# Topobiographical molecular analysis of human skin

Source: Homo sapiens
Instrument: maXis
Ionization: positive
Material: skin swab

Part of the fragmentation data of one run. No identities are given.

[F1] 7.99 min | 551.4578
```text
133.0850, 999
177.1112, 330
221.1376, 210
223.2315, 138
225.2555, 205
265.1625, 143
311.2911, 303
313.3070, 401
314.3132, 165
327.1974, 575
328.2017, 227
357.3330, 170
464.4173, 138
471.3602, 219
472.3689, 147
507.4262, 473
508.4334, 245
517.3342, 156
```

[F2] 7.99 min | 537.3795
```text
133.0829, 92
311.2926, 999
312.2975, 280
313.2965, 45
384.8045, 33
461.2778, 25
525.8788, 201
526.3785, 169
526.8804, 79
528.3558, 158
528.8586, 122
529.3732, 40
529.8712, 28
531.8945, 33
532.4003, 64
534.3934, 209
534.8934, 331
535.3955, 128
```

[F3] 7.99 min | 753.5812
```text
117.0894, 362
133.0840, 268
173.1534, 901
174.1558, 226
177.1092, 331
185.1327, 240
231.1937, 320
233.1724, 299
269.7143, 320
272.1965, 313
289.2391, 251
298.7400, 247
309.1870, 275
327.7552, 254
405.3169, 265
743.0623, 282
751.5703, 714
752.0750, 999
```

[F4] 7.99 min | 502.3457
```text
133.0856, 117
177.1107, 49
188.0982, 43
195.1213, 184
199.1238, 39
221.1379, 40
249.2573, 46
265.1626, 50
283.1744, 43
311.2934, 629
312.2944, 262
313.2963, 44
405.3559, 999
406.3568, 191
407.3653, 61
422.3806, 90
423.3820, 41
499.3456, 50
```

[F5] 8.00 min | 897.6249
```text
95.0486, 49
133.0842, 100
175.1074, 51
177.1135, 49
283.2671, 66
305.1544, 62
311.2918, 999
312.2951, 314
313.3122, 66
365.1194, 51
393.2208, 59
402.9591, 55
529.2711, 129
731.5187, 94
833.1461, 51
885.6507, 59
893.5493, 55
893.5999, 62
```

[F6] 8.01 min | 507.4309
```text
125.1308, 112
133.0842, 457
141.1639, 66
177.1111, 269
195.1292, 77
221.1376, 80
225.2535, 101
254.1431, 80
283.1743, 326
311.2929, 461
312.2971, 161
313.3069, 271
357.3349, 93
377.2266, 77
405.3517, 104
427.3376, 999
428.3427, 364
463.3952, 223
```

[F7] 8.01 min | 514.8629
```text
133.0855, 67
134.0888, 23
210.1134, 24
276.1505, 30
311.2924, 999
312.2966, 215
370.7355, 29
503.8662, 196
504.3673, 135
504.8705, 99
505.3636, 27
506.3427, 216
506.8434, 111
507.3455, 38
507.8401, 26
512.3801, 223
512.8815, 170
514.8563, 435
```

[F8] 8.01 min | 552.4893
```text
97.0418, 165
130.0925, 138
133.0800, 255
145.1251, 207
190.9956, 179
210.1912, 145
226.2597, 152
250.1464, 193
284.1689, 158
305.1508, 152
311.2954, 475
427.3411, 317
471.3688, 152
471.7986, 172
472.3694, 289
507.2991, 172
507.4194, 999
541.2614, 172
```

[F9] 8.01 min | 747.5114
```text
115.1099, 749
117.0891, 474
134.1129, 413
173.1517, 999
174.1571, 284
175.1354, 474
214.1532, 388
231.1967, 930
243.1747, 586
269.7169, 887
272.1919, 500
298.7349, 353
327.7560, 310
356.7756, 388
371.2407, 327
429.2828, 439
480.3854, 319
743.0587, 646
```

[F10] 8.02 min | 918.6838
```text
133.0860, 21
250.9115, 21
311.2936, 999
312.2967, 224
313.2993, 35
321.9297, 39
399.3427, 21
565.9649, 44
677.9747, 74
789.9877, 69
831.5482, 39
832.5465, 29
901.6459, 47
902.6490, 28
914.6443, 27
918.6715, 816
```

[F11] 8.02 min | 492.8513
```text
173.1518, 65
177.1032, 56
231.1896, 59
267.2653, 98
268.2725, 53
274.1707, 59
309.1860, 57
311.2935, 999
312.2959, 298
481.8573, 167
482.3554, 190
482.8561, 60
484.3344, 555
484.8344, 217
485.3336, 91
490.3692, 310
490.8683, 116
492.8470, 464
```

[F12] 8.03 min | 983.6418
```text
105.0687, 53
225.0234, 48
227.1998, 55
249.1539, 55
257.1728, 48
311.2957, 76
441.3477, 55
515.4073, 60
615.1379, 48
720.7343, 50
746.4191, 50
831.5444, 146
863.6053, 48
923.6577, 62
975.3493, 50
980.7483, 67
981.5917, 72
983.6278, 999
```

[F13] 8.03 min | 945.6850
```text
115.1150, 118
133.0886, 138
173.1509, 353
177.1116, 128
221.1344, 74
227.2051, 79
231.1920, 215
232.1944, 82
289.2330, 77
311.2935, 999
312.2923, 146
347.2740, 89
487.4032, 82
681.5184, 72
787.5097, 74
941.6020, 174
942.6162, 135
945.6738, 427
```

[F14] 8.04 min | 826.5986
```text
109.1154, 61
173.0849, 61
186.0845, 58
189.0743, 74
195.0504, 66
219.0981, 74
221.0033, 61
233.1751, 61
265.2116, 66
311.2927, 999
312.2963, 300
573.3066, 107
687.5112, 74
743.4814, 72
744.5009, 77
809.5590, 209
810.5709, 179
826.5883, 911
```

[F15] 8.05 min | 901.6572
```text
175.1285, 27
177.1131, 36
221.1365, 39
227.1962, 34
265.1599, 61
309.1884, 48
311.2920, 999
312.2971, 241
313.2984, 27
321.2289, 29
353.2117, 48
443.3730, 44
444.3710, 33
529.2725, 29
574.3062, 36
617.3783, 29
898.6451, 27
899.5906, 28
```

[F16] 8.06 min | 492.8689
```text
115.1112, 299
173.1520, 439
185.1301, 119
214.1548, 222
231.1954, 164
243.1725, 155
272.1980, 285
289.2336, 117
371.2359, 125
481.8693, 666
482.3717, 500
482.8712, 222
484.3466, 640
484.8493, 461
485.3498, 188
490.3846, 179
490.8880, 184
492.8617, 999
```

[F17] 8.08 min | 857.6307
```text
93.0684, 67
133.0859, 101
173.1534, 177
177.1106, 76
228.2019, 83
231.1939, 85
265.1616, 71
309.1935, 90
311.2917, 999
312.2959, 368
313.3087, 64
347.8794, 78
443.3818, 145
487.4015, 69
853.5524, 129
854.5624, 64
855.0993, 71
857.6223, 299
```

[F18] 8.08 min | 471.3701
```text
115.0712, 65
115.1095, 196
117.0901, 999
133.0878, 79
137.1029, 74
146.1139, 71
171.0976, 68
173.1528, 278
175.1319, 880
176.1325, 74
231.2001, 94
233.1701, 400
234.1813, 65
251.1839, 74
291.2150, 145
311.2955, 165
349.2543, 77
471.3644, 690
```

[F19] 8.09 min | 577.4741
```text
109.1009, 268
132.0728, 247
133.0844, 762
137.1310, 227
165.1659, 258
167.1784, 463
177.1073, 999
221.1377, 330
283.1763, 443
311.2928, 587
312.3003, 773
327.2000, 876
337.1048, 360
339.3213, 433
427.3717, 258
533.4404, 762
565.4532, 299
574.3099, 402
```

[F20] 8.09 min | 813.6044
```text
133.0833, 183
137.1030, 49
177.1105, 93
265.1599, 49
266.1838, 44
287.1629, 47
309.1853, 56
311.2931, 999
312.2964, 234
313.2987, 76
397.2352, 54
444.3724, 69
461.3887, 45
487.3982, 60
573.2942, 62
582.4906, 51
809.5218, 49
810.5279, 56
```

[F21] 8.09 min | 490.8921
```text
115.1101, 470
117.0894, 130
173.1522, 658
214.1543, 287
231.1938, 229
243.1767, 211
269.7177, 165
272.1962, 166
289.2367, 131
298.7387, 164
301.2168, 142
481.8714, 999
482.3714, 722
482.8753, 164
484.3480, 942
484.8482, 476
485.3483, 154
490.8853, 197
```

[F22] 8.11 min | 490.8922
```text
115.1104, 450
117.0897, 151
173.1521, 637
174.1550, 200
214.1531, 218
231.1947, 162
233.1721, 172
243.1737, 327
269.7179, 228
272.1959, 135
298.7378, 135
301.2164, 162
481.8701, 929
482.3720, 692
482.8752, 183
484.3461, 999
484.8500, 397
485.3454, 156
```

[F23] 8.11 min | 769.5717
```text
117.0882, 77
133.0841, 143
149.0990, 51
177.1084, 90
188.0968, 46
221.1380, 75
265.1610, 46
311.2923, 999
312.2939, 442
399.8202, 46
443.3727, 75
487.3900, 92
617.3258, 53
755.5662, 44
761.5276, 97
765.4985, 79
768.0524, 95
769.5616, 376
```

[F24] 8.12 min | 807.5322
```text
107.0917, 89
144.0731, 79
162.1013, 79
193.1143, 75
199.1366, 72
233.1204, 68
273.2231, 68
302.2888, 72
311.2912, 178
327.1999, 79
393.9188, 82
455.5353, 106
572.9237, 86
755.1400, 68
796.5143, 72
802.5521, 106
805.4866, 99
807.5214, 999
```

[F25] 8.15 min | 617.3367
```text
142.9375, 64
283.2595, 60
311.2972, 55
361.2581, 47
405.2913, 45
497.3842, 155
498.3809, 102
513.3683, 66
514.3713, 59
529.2861, 45
537.3668, 53
537.4368, 76
538.4671, 121
539.4696, 66
575.4155, 45
611.9416, 47
615.4284, 83
617.3318, 999
```

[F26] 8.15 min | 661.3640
```text
142.9380, 28
151.0336, 28
195.0570, 24
239.0877, 30
240.0806, 24
287.1495, 39
311.2960, 26
361.2686, 25
437.8460, 24
541.4046, 243
542.4084, 54
557.4066, 26
558.4026, 24
581.4017, 32
582.4963, 45
606.6121, 24
659.4655, 47
661.3556, 999
```

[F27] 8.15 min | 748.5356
```text
115.1123, 190
173.1520, 453
214.1523, 273
231.1926, 366
233.1732, 336
243.1791, 170
269.7175, 370
298.7430, 147
301.2171, 140
312.2925, 163
327.7580, 140
347.2789, 133
357.2880, 140
743.0715, 223
743.5635, 203
744.0463, 210
744.5746, 253
748.5293, 999
```

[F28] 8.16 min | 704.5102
```text
102.0641, 35
133.0849, 88
168.1071, 36
177.1112, 65
365.1353, 225
366.1390, 48
603.4445, 73
604.4522, 50
618.3297, 34
695.0076, 42
695.4961, 49
698.1740, 49
700.5488, 52
701.4826, 48
701.5485, 65
701.8473, 58
702.3846, 37
704.5023, 999
```

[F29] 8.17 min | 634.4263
```text
133.0791, 54
189.1345, 61
195.1504, 56
244.1207, 54
283.2577, 65
309.1929, 61
311.2942, 159
312.2984, 82
328.2043, 56
537.4347, 374
538.4351, 143
539.4454, 75
554.4619, 999
555.4656, 454
559.4156, 281
586.4349, 72
594.4176, 77
621.4877, 68
```

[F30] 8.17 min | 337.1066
```text
270.8786, 78
277.9363, 59
319.2935, 59
335.1827, 38
337.1031, 999
```

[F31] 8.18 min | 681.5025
```text
133.0839, 99
177.1090, 51
265.1659, 35
283.1712, 45
311.2944, 42
337.1044, 113
338.1090, 80
365.1357, 144
366.1409, 57
559.4203, 161
582.4936, 64
598.4874, 230
599.4938, 114
603.4434, 328
604.4476, 173
678.3376, 48
679.4664, 36
681.4938, 999
```

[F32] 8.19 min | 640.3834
```text
132.1140, 34
151.1086, 33
168.1149, 36
221.1365, 54
233.1733, 64
252.1662, 34
265.1536, 57
289.1645, 41
311.2961, 91
312.2932, 46
356.7871, 33
559.4176, 999
560.4188, 385
561.4207, 70
594.4344, 63
621.4966, 41
628.9376, 34
638.5190, 128
```

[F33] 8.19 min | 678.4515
```text
133.0896, 120
177.1100, 104
253.2839, 101
337.1032, 172
338.1128, 96
341.3433, 109
365.1341, 289
366.1406, 87
581.4601, 459
582.4642, 93
583.4782, 96
598.4893, 999
599.4892, 276
603.4421, 347
672.9840, 177
673.4777, 197
675.4485, 128
676.4476, 96
```

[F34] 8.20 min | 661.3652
```text
133.0853, 178
177.1098, 235
221.1366, 139
232.1260, 136
243.1483, 147
380.2759, 119
524.8320, 198
541.4055, 898
542.4091, 198
581.3909, 125
581.4579, 258
582.4702, 156
650.9685, 524
651.4714, 416
651.9733, 227
653.4463, 195
653.9572, 136
659.4784, 999
```

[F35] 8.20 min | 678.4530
```text
233.1783, 121
243.1566, 93
311.2932, 109
337.1017, 262
339.7215, 69
365.1333, 328
398.9703, 76
454.9546, 64
497.3824, 64
546.8358, 95
581.4597, 295
582.4615, 107
598.4880, 999
599.4943, 454
603.4452, 350
672.9712, 86
673.4888, 124
676.4688, 67
```

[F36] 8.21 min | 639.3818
```text
133.0830, 64
177.1107, 143
212.1357, 55
265.1590, 90
276.1538, 122
309.1859, 117
315.2902, 62
358.2645, 68
375.1936, 57
421.2454, 62
559.4139, 999
560.4187, 245
561.4207, 181
628.9500, 119
629.4493, 187
631.4259, 119
631.9302, 74
637.4662, 243
```

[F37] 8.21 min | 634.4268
```text
117.0891, 135
133.0879, 124
177.1141, 132
243.1495, 165
299.2977, 150
311.2930, 117
385.3633, 113
441.2685, 179
537.4352, 362
554.4623, 999
555.4655, 344
556.4705, 154
559.4193, 340
591.3777, 135
628.9534, 472
629.4612, 157
629.9546, 139
631.4146, 216
```

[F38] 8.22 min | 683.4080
```text
133.0847, 54
175.1329, 22
229.8657, 21
233.1707, 23
262.1949, 32
327.2146, 23
349.2606, 28
366.1392, 29
559.4168, 78
598.4797, 21
599.4947, 64
600.4947, 40
603.4435, 999
604.4460, 299
605.4466, 103
675.8416, 23
```

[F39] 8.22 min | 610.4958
```text
96.0904, 74
133.0824, 113
177.0862, 71
199.1732, 68
252.1599, 79
311.2933, 999
312.2949, 275
329.3038, 76
355.0729, 71
377.8062, 65
383.3448, 62
465.3434, 79
503.8278, 65
593.4576, 291
594.4592, 181
595.4774, 150
607.6901, 68
608.4548, 93
```

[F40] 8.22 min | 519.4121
```text
115.1109, 198
117.0922, 149
173.1510, 201
174.1564, 121
175.1303, 149
231.1939, 180
233.1734, 180
272.1924, 156
311.2936, 475
347.2776, 125
371.2423, 111
445.3147, 114
510.8898, 999
511.3921, 669
511.8941, 146
512.3872, 139
513.3663, 208
513.8730, 257
```

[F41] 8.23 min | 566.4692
```text
96.9204, 34
133.0847, 27
157.1207, 40
217.1514, 26
233.1701, 51
261.7072, 33
283.1689, 38
311.2925, 999
312.2945, 317
313.2980, 37
366.2791, 26
389.2962, 27
414.7741, 27
508.8294, 34
519.8777, 35
549.4327, 281
550.4381, 75
551.4470, 59
```

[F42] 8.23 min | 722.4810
```text
133.0841, 57
243.1618, 42
283.2621, 42
401.2768, 44
415.2498, 48
466.7640, 44
598.4789, 51
603.4434, 57
625.4868, 202
626.3723, 50
626.5146, 209
627.5249, 138
642.5137, 999
643.5168, 248
644.5209, 67
647.4684, 274
719.3338, 53
719.5007, 44
```

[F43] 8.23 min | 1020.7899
```text
117.0911, 26
159.1358, 22
173.1512, 48
231.1516, 24
231.1918, 52
232.1956, 31
289.2324, 32
291.2202, 30
366.6635, 23
450.1034, 22
837.4655, 36
927.6038, 61
928.6122, 26
1003.7202, 29
1003.7741, 30
1004.7767, 25
1018.6799, 27
1020.7760, 999
```

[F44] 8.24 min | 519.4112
```text
115.1103, 125
173.1509, 220
174.1556, 76
214.1531, 93
231.1937, 203
233.1703, 78
269.7191, 135
270.2153, 81
298.7396, 170
311.2925, 293
356.7785, 74
510.8905, 999
511.3917, 440
511.8965, 165
512.3939, 74
513.3682, 327
513.8710, 197
519.4036, 606
```

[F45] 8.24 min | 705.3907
```text
142.9313, 163
151.0294, 163
239.0872, 206
243.1197, 157
270.2310, 168
309.1276, 190
319.8692, 147
365.1334, 907
366.1407, 174
541.4019, 168
585.4340, 999
586.4321, 809
587.4403, 217
605.4460, 185
606.4456, 168
625.4263, 179
625.4865, 223
703.5442, 168
```

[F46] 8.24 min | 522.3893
```text
115.1099, 344
117.0903, 211
173.1517, 436
214.1539, 257
233.1750, 203
243.1740, 255
311.2933, 820
312.2969, 199
505.4144, 216
510.8926, 856
511.3926, 801
511.8931, 412
513.3710, 626
513.8716, 827
519.4033, 473
519.9066, 616
520.4076, 320
522.3853, 999
```

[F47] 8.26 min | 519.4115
```text
115.1109, 210
173.1526, 311
214.1547, 124
231.1942, 146
233.1755, 73
243.1751, 101
269.7176, 132
272.1947, 80
298.7392, 112
301.2155, 74
311.2929, 72
327.7600, 81
510.8910, 999
511.3932, 634
511.8920, 182
513.3692, 381
513.8691, 219
519.4050, 697
```

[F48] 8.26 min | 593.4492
```text
102.0674, 70
133.0853, 137
177.1124, 160
188.1079, 34
215.1269, 57
283.2564, 42
287.1665, 36
458.7911, 34
534.7503, 37
584.9298, 238
585.4291, 178
585.7873, 40
585.9381, 44
586.4441, 48
587.4071, 57
591.3767, 37
591.9144, 41
593.4413, 999
```

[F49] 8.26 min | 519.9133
```text
115.1105, 135
117.0908, 117
173.1524, 308
175.1329, 88
231.1947, 128
233.1733, 97
243.1754, 69
269.7188, 91
272.1962, 68
298.7389, 105
510.8905, 999
511.3930, 497
511.8936, 248
512.3939, 95
513.3680, 324
513.8712, 204
514.3720, 99
519.9064, 390
```

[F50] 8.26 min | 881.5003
```text
155.1061, 241
262.8470, 241
283.2657, 286
380.7994, 232
673.4828, 286
749.4082, 384
761.5405, 999
762.5522, 571
779.5466, 214
780.5490, 928
781.5466, 669
793.4403, 607
794.4378, 642
870.5016, 214
878.5955, 348
879.4194, 401
879.5291, 259
879.6125, 455
```

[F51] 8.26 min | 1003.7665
```text
115.1088, 311
117.0917, 247
157.1207, 120
159.1333, 114
173.1528, 999
174.1521, 155
175.1296, 127
231.1935, 948
289.2374, 323
291.2193, 200
311.2925, 168
347.2736, 146
407.2950, 184
837.4518, 178
906.6727, 339
907.6740, 155
911.6191, 295
912.6185, 146
```

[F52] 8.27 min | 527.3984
```text
115.1116, 61
116.0829, 43
132.9884, 35
155.0690, 35
173.1535, 35
185.1420, 42
293.2970, 48
417.3372, 39
475.8409, 42
486.8438, 40
501.3340, 39
523.8033, 37
524.0052, 47
524.3591, 999
524.8606, 963
525.2825, 42
525.3635, 378
525.8668, 151
```

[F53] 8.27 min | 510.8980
```text
115.1111, 578
117.0902, 177
173.1533, 999
174.1565, 157
175.1302, 133
214.1552, 172
231.1947, 355
233.1735, 237
241.1996, 169
243.1723, 198
269.7192, 269
272.1991, 120
289.2360, 182
291.2161, 104
298.7376, 225
347.2800, 137
405.3184, 101
510.8904, 735
```

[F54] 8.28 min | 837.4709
```text
133.0595, 31
133.0844, 38
142.9372, 32
223.1307, 31
473.9564, 35
717.5140, 232
718.5195, 96
719.5081, 42
736.5210, 121
737.5262, 75
757.5710, 56
793.4209, 32
830.5146, 32
834.6157, 44
835.0547, 32
835.5582, 56
835.6055, 59
837.4611, 999
```

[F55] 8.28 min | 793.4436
```text
141.1293, 35
215.1326, 44
287.1462, 43
411.9609, 38
626.4969, 44
655.0864, 44
673.4882, 274
674.4887, 93
692.5085, 46
693.5025, 100
756.5073, 38
782.4937, 52
789.5635, 62
790.5709, 47
791.0085, 41
791.3614, 46
791.5815, 74
793.4359, 999
```

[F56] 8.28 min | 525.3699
```text
115.1114, 118
173.1530, 242
185.1339, 127
214.1528, 128
231.1947, 49
243.1728, 205
272.1972, 118
301.2172, 88
301.7208, 62
371.2395, 49
513.3690, 218
513.8704, 467
514.3705, 325
514.8747, 67
521.8805, 349
522.3840, 999
522.8870, 533
523.3865, 258
```

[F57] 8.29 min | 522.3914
```text
115.1105, 200
117.0902, 122
173.1529, 488
214.1539, 159
231.1942, 179
243.1750, 133
269.7182, 123
272.1962, 131
510.8921, 539
511.3920, 510
511.8928, 281
513.3685, 505
513.8710, 369
514.3705, 117
519.4042, 404
519.9058, 413
520.4070, 197
522.3839, 999
```

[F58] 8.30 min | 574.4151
```text
117.0862, 71
133.0851, 140
177.1087, 155
295.6851, 90
365.1304, 86
481.2468, 65
505.3461, 71
562.9116, 514
563.4150, 378
563.9275, 82
564.4310, 73
565.3995, 167
565.8967, 102
569.3159, 98
571.4277, 999
571.9290, 961
572.4293, 330
574.4066, 738
```

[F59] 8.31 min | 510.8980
```text
115.1110, 337
117.0904, 201
173.1526, 999
174.1566, 107
175.1321, 171
185.1338, 93
214.1543, 216
231.1941, 380
233.1735, 195
241.2002, 81
243.1748, 193
269.7183, 340
272.1968, 114
289.2369, 164
298.7402, 201
327.7605, 94
347.2793, 114
405.3194, 97
```

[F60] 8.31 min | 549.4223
```text
102.0682, 23
124.0790, 34
133.0842, 51
211.1206, 22
229.1429, 23
311.2927, 22
385.3718, 25
406.2474, 41
414.7628, 32
417.2301, 31
481.2633, 29
510.8843, 23
540.9028, 355
541.4036, 191
541.9051, 93
543.3840, 39
543.8761, 32
549.4150, 999
```

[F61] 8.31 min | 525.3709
```text
115.1115, 137
173.1522, 230
174.1555, 72
214.1537, 163
231.1936, 104
243.1759, 240
272.1979, 125
272.6990, 75
301.7165, 80
513.3689, 275
513.8699, 471
514.3736, 205
514.8708, 103
521.8836, 468
522.3843, 999
522.8856, 878
523.3872, 157
525.3636, 437
```

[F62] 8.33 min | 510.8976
```text
115.1109, 677
117.0905, 299
173.1530, 846
175.1320, 205
214.1540, 241
231.1942, 496
233.1729, 318
241.1985, 182
243.1743, 310
269.7178, 382
270.2178, 137
272.1945, 206
289.2355, 338
298.7392, 190
327.7623, 179
347.2794, 187
405.3176, 214
510.8922, 999
```

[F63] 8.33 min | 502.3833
```text
115.1115, 269
117.0895, 349
173.1531, 999
174.1568, 177
175.1324, 579
176.1347, 124
203.1621, 121
231.1914, 201
233.1752, 821
234.1741, 284
291.2144, 322
349.2584, 242
407.2949, 145
465.3357, 160
467.3700, 136
499.3946, 118
500.4106, 148
502.3843, 136
```

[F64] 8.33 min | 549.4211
```text
90.0646, 60
102.0683, 54
116.1130, 52
133.0866, 132
135.0785, 54
144.0757, 101
253.1239, 56
341.3029, 67
385.3486, 58
511.3981, 60
539.2843, 56
540.8967, 264
541.4039, 383
541.4796, 54
541.9102, 128
543.3824, 76
543.8752, 110
549.4129, 999
```

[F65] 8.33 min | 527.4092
```text
102.0666, 44
133.0850, 71
392.7461, 66
395.2196, 58
518.8876, 504
519.3909, 191
519.8921, 147
520.3912, 70
521.3654, 156
521.8708, 169
524.3610, 999
524.4634, 45
524.8599, 886
524.9937, 43
525.2885, 47
525.3617, 481
525.8632, 106
527.4031, 800
```

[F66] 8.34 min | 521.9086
```text
115.1105, 318
173.1523, 533
214.1545, 262
231.1949, 263
233.1738, 167
243.1748, 211
269.7180, 176
272.1960, 230
298.7380, 167
510.8917, 999
511.3930, 692
511.8954, 220
513.3674, 638
513.8718, 534
514.3705, 175
519.4028, 749
519.9046, 609
520.4078, 239
```

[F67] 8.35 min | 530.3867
```text
124.0795, 129
133.0853, 107
144.0772, 94
155.0986, 131
221.1384, 139
229.1398, 88
385.3647, 88
395.2243, 131
518.8887, 857
519.3907, 554
519.8864, 268
520.3876, 155
521.3683, 241
521.8670, 260
522.3695, 102
527.4023, 999
527.9034, 988
528.4042, 530
```

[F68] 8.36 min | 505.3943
```text
117.0877, 77
133.0849, 172
173.1525, 101
175.1321, 68
177.1107, 65
233.1776, 97
349.2515, 72
370.7390, 74
371.7360, 72
373.2148, 84
488.3561, 79
496.8760, 911
497.3761, 729
497.8766, 128
498.3766, 73
499.3535, 425
499.8565, 139
505.3883, 999
```

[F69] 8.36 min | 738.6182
```text
145.1221, 999
146.1267, 142
173.1516, 84
174.1537, 72
217.1762, 312
227.2012, 77
269.7148, 106
289.2330, 330
347.2822, 66
361.2914, 68
433.3511, 176
435.3575, 68
505.4045, 113
577.4596, 75
649.5209, 97
721.5781, 163
722.5862, 120
738.6182, 165
```

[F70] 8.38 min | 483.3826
```text
133.0843, 124
141.1092, 142
188.0960, 93
239.1587, 90
295.6887, 90
340.1982, 108
340.7139, 96
348.7186, 96
351.1971, 145
351.7031, 93
466.3466, 130
466.8526, 117
474.8629, 999
475.3638, 482
475.8611, 479
477.3427, 643
477.8431, 365
481.2550, 114
```

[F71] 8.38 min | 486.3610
```text
124.0840, 86
133.0853, 137
137.1334, 96
144.0767, 141
177.1068, 209
351.1974, 168
351.7030, 103
474.8638, 405
475.3658, 350
475.8660, 275
477.3376, 999
477.8463, 285
478.8378, 127
481.2465, 124
483.3737, 189
483.8716, 333
484.3745, 175
486.3547, 583
```

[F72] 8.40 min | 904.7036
```text
109.0968, 16
117.0919, 30
173.1504, 18
221.1424, 19
241.1417, 16
265.1644, 21
311.2936, 21
337.1101, 18
341.3379, 17
397.2422, 16
865.5054, 17
887.6631, 64
888.6654, 36
900.0546, 19
900.6035, 17
901.8982, 17
902.6695, 32
904.6931, 999
```

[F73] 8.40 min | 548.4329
```text
115.1086, 110
173.1532, 107
175.1319, 122
243.1785, 125
269.7184, 116
272.6965, 79
278.7292, 82
291.2136, 113
301.2109, 88
327.7573, 82
336.7634, 82
539.9127, 630
540.4095, 637
540.9100, 250
542.3878, 152
542.8891, 250
546.4455, 85
548.4262, 999
```

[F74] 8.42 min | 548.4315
```text
115.0763, 54
115.1105, 112
117.0910, 89
173.1530, 171
231.1907, 119
233.1768, 57
269.7191, 79
272.1959, 76
291.2135, 54
298.7381, 127
299.2402, 100
539.9117, 669
540.4136, 272
540.9127, 160
541.4091, 60
542.3921, 129
542.8992, 117
548.4262, 999
```
